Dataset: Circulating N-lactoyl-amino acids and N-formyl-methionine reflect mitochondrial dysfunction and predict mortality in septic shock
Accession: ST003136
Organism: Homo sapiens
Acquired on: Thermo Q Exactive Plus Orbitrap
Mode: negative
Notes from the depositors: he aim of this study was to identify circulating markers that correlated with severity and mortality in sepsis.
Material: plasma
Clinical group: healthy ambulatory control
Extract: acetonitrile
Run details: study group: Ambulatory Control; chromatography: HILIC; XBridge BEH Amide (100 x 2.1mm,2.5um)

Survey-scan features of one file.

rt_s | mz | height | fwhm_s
200 | 220.061 | 9.8e4 | 11
200 | 317.070 | 9.4e4 | 13
200 | 277.096 | 7.4e4 | 13
200 | 202.031 | 6.1e4 | 6
200 | 178.034 | 5.3e4 | 11
200 | 173.045 | 4.9e4 | 9
201 | 101.061 | 9.1e5 | 23
201 | 164.058 | 6.3e5 | 8
201 | 132.868 | 5.2e5 | 43
201 | 220.971 | 3.4e5 | 18
201 | 135.045 | 2.4e5 | 12
201 | 222.968 | 1.4e5 | 12
201 | 277.090 | 1.3e5 | 8
201 | 278.975 | 1.0e5 | 15
201 | 180.067 | 8.5e4 | 16
201 | 343.995 | 7.8e4 | 18
201 | 347.038 | 6.8e4 | 6
201 | 373.102 | 5.6e4 | 14
201 | 283.987 | 5.6e4 | 14
201 | 173.968 | 5.1e4 | 9
201 | 194.906 | 5.0e4 | 11
202 | 208.935 | 5.5e5 | 12
202 | 252.942 | 4.9e5 | 25
202 | 276.978 | 2.4e5 | 12
202 | 210.932 | 2.2e5 | 9
202 | 312.909 | 2.1e5 | 18
202 | 254.939 | 1.7e5 | 25
202 | 148.077 | 1.1e5 | 9
202 | 367.055 | 1.0e5 | 7
202 | 329.923 | 9.9e4 | 17
202 | 528.264 | 9.2e4 | 9
202 | 386.065 | 8.9e4 | 24
202 | 159.845 | 7.7e4 | 20
202 | 275.982 | 5.9e4 | 11
202 | 209.934 | 5.4e4 | 12
202 | 132.020 | 4.3e4 | 12
202 | 277.978 | 4.1e4 | 12
203 | 330.919 | 4.3e5 | 17
203 | 185.022 | 2.7e5 | 13
203 | 346.092 | 1.6e5 | 8
203 | 310.116 | 1.4e5 | 7
203 | 166.984 | 9.8e4 | 18
203 | 125.024 | 9.1e4 | 8
203 | 187.019 | 8.6e4 | 13
203 | 172.958 | 6.2e4 | 22
203 | 287.077 | 5.3e4 | 7
203 | 246.114 | 4.2e4 | 7
203 | 222.991 | 4.2e4 | 22
204 | 253.019 | 1.2e5 | 11
204 | 282.052 | 7.1e4 | 8
204 | 305.099 | 6.6e4 | 8
204 | 311.912 | 4.5e4 | 18
205 | 245.078 | 5.0e5 | 10
205 | 385.029 | 1.0e5 | 8
205 | 158.119 | 9.2e4 | 8
205 | 125.900 | 8.6e4 | 6
205 | 195.010 | 8.4e4 | 8
207 | 197.032 | 8.0e5 | 7
207 | 193.013 | 2.9e5 | 8
207 | 294.148 | 3.9e4 | 6
208 | 114.031 | 3.2e5 | 10
208 | 258.921 | 2.3e5 | 23
208 | 97.005 | 1.9e5 | 8
208 | 293.055 | 1.2e5 | 10
208 | 158.034 | 5.6e4 | 7
208 | 259.921 | 4.6e4 | 18
208 | 583.256 | 4.6e4 | 6
209 | 134.895 | 1.0e6 | 7
209 | 137.036 | 2.4e5 | 11
209 | 248.024 | 6.7e4 | 12
209 | 162.042 | 4.1e4 | 10
210 | 276.932 | 9.6e4 | 23
210 | 217.062 | 7.7e4 | 16
210 | 257.925 | 4.9e4 | 18
210 | 232.925 | 4.5e4 | 16
210 | 118.970 | 4.2e4 | 18
212 | 151.040 | 2.8e5 | 29
212 | 411.108 | 1.8e5 | 9
212 | 107.050 | 1.1e5 | 29
212 | 125.900 | 6.0e4 | 7
213 | 619.289 | 8.3e5 | 6
213 | 215.015 | 6.5e5 | 9
213 | 597.306 | 1.3e5 | 6
213 | 599.321 | 9.1e4 | 6
213 | 239.060 | 3.9e4 | 5
214 | 199.954 | 1.0e5 | 31
214 | 200.951 | 7.2e4 | 21
214 | 99.926 | 6.9e4 | 24
214 | 156.103 | 4.8e4 | 9
215 | 198.954 | 9.7e5 | 24
215 | 309.102 | 9.3e5 | 5
215 | 515.286 | 3.1e5 | 5
215 | 595.289 | 2.4e5 | 6
215 | 197.958 | 2.1e5 | 24
215 | 287.091 | 1.1e5 | 9
215 | 278.055 | 4.9e4 | 9
215 | 945.010 | 3.6e4 | 12
216 | 70.946 | 7.5e5 | 19
216 | 183.052 | 6.5e5 | 10
216 | 180.053 | 2.4e5 | 10
216 | 199.038 | 2.3e5 | 23
216 | 262.620 | 2.0e5 | 6
216 | 838.006 | 6.3e4 | 29
216 | 526.248 | 5.6e4 | 5
216 | 329.483 | 5.2e4 | 19
216 | 836.674 | 4.5e4 | 18
218 | 156.067 | 1.3e5 | 19
218 | 271.228 | 4.7e4 | 13
219 | 263.628 | 6.7e5 | 6
219 | 350.088 | 5.8e5 | 6
219 | 528.264 | 4.4e5 | 6
219 | 462.177 | 2.2e5 | 5
219 | 197.076 | 7.9e4 | 7
219 | 104.026 | 7.5e4 | 9
219 | 197.058 | 6.9e4 | 7
219 | 695.333 | 4.6e4 | 12
220 | 142.051 | 8.7e5 | 10
220 | 139.985 | 3.8e5 | 8
220 | 134.013 | 2.2e5 | 10
220 | 98.036 | 1.8e5 | 10
220 | 198.065 | 1.7e5 | 12
220 | 235.042 | 1.3e5 | 13
220 | 252.088 | 1.2e5 | 6
220 | 611.380 | 1.1e5 | 6
220 | 201.035 | 9.4e4 | 29
220 | 277.096 | 7.6e4 | 21
220 | 335.102 | 7.2e4 | 7
220 | 694.667 | 6.8e4 | 11
220 | 302.928 | 5.8e4 | 10
220 | 944.511 | 5.4e4 | 15
220 | 943.011 | 4.8e4 | 5
220 | 476.183 | 4.8e4 | 6
220 | 301.983 | 4.0e4 | 19
221 | 264.101 | 5.7e5 | 5
221 | 140.976 | 5.1e5 | 24
221 | 127.051 | 4.5e5 | 6
221 | 87.973 | 4.2e5 | 24
221 | 233.045 | 3.9e5 | 13
221 | 89.970 | 3.0e5 | 24
221 | 195.976 | 2.9e5 | 22
221 | 281.249 | 2.8e5 | 21
221 | 193.979 | 2.3e5 | 22
221 | 178.051 | 2.2e5 | 11
221 | 123.949 | 1.6e5 | 19
221 | 125.946 | 1.5e5 | 25
221 | 197.973 | 1.4e5 | 23
221 | 125.036 | 1.4e5 | 12
221 | 245.093 | 1.4e5 | 8
221 | 140.047 | 1.2e5 | 16
221 | 234.931 | 1.1e5 | 36
221 | 269.212 | 1.1e5 | 23
221 | 108.920 | 1.1e5 | 19
221 | 120.049 | 1.0e5 | 12
221 | 106.923 | 9.3e4 | 22
221 | 136.010 | 7.7e4 | 10
221 | 154.062 | 7.7e4 | 10
221 | 369.083 | 7.5e4 | 10
221 | 168.030 | 7.4e4 | 10
221 | 165.042 | 6.7e4 | 14
221 | 694.001 | 6.7e4 | 10
221 | 242.961 | 6.2e4 | 11
221 | 280.236 | 6.1e4 | 13
221 | 695.998 | 5.7e4 | 12
221 | 121.044 | 5.7e4 | 8
221 | 837.340 | 5.4e4 | 17
221 | 783.005 | 5.3e4 | 7
221 | 696.664 | 4.9e4 | 11
221 | 462.990 | 4.2e4 | 13
221 | 498.991 | 4.1e4 | 16
221 | 246.983 | 3.9e4 | 13
221 | 319.241 | 3.8e4 | 5
221 | 303.980 | 3.8e4 | 18
223 | 302.115 | 7.8e5 | 5
223 | 142.973 | 5.4e5 | 25
223 | 105.019 | 4.8e5 | 8
223 | 112.986 | 4.6e5 | 12
223 | 159.066 | 3.5e5 | 8
223 | 173.082 | 3.4e5 | 10
223 | 127.015 | 2.3e5 | 18
223 | 201.113 | 1.7e5 | 6
223 | 258.992 | 1.4e5 | 7
223 | 303.233 | 1.3e5 | 16
223 | 114.056 | 1.3e5 | 12
223 | 123.048 | 1.3e5 | 10
223 | 91.051 | 1.1e5 | 13
223 | 257.176 | 1.1e5 | 7
223 | 319.059 | 9.9e4 | 7
223 | 338.174 | 9.5e4 | 8
223 | 90.011 | 9.2e4 | 7
223 | 156.030 | 9.0e4 | 13
223 | 185.082 | 8.9e4 | 22
223 | 121.033 | 8.1e4 | 5
223 | 171.066 | 8.0e4 | 19
223 | 126.056 | 6.8e4 | 18
223 | 288.779 | 6.0e4 | 15
224 | 166.018 | 9.7e5 | 6
224 | 129.056 | 9.5e5 | 24
224 | 144.067 | 8.2e5 | 6
224 | 88.004 | 7.7e5 | 12
224 | 615.102 | 7.5e5 | 6
